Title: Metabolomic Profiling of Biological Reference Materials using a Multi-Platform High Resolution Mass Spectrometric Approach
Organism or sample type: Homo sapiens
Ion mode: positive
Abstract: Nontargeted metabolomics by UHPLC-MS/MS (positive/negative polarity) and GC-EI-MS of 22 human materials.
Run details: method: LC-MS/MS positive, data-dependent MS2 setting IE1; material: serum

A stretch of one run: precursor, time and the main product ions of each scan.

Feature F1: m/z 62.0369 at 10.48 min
54.749:0.049
59.521:0.189
62.037:1.000

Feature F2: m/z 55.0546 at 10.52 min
51.023:0.021
53.003:0.203
53.039:0.408
55.055:1.000

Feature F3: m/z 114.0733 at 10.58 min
69.070:0.023
71.029:0.037
72.081:0.064
72.937:0.519
73.047:0.232
79.021:0.020
80.034:0.025
86.071:0.023
90.948:0.333
91.057:1.000
108.958:0.097

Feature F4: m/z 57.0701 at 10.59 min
53.003:1.000

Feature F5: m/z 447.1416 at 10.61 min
85.101:0.024
142.939:1.000
184.074:0.039
447.141:0.216

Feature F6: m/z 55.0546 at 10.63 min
51.023:0.020
53.003:0.194
53.039:0.399
55.055:1.000

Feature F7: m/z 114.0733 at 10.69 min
71.029:0.034
72.081:0.059
72.937:0.463
73.047:0.224
90.948:0.297
91.057:1.000
93.037:0.025
108.958:0.080
114.074:0.025

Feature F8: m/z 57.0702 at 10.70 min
53.003:1.000

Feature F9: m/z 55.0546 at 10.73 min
51.023:0.021
53.003:0.173
53.039:0.389
55.055:1.000

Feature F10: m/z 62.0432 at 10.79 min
59.521:0.050
62.043:1.000

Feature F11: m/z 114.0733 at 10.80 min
69.070:0.036
71.029:0.048
72.081:0.053
72.937:0.455
73.047:0.221
79.021:0.027
80.034:0.026
90.948:0.296
91.057:1.000
93.037:0.026
108.958:0.071
114.074:0.025

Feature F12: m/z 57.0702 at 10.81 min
53.003:1.000
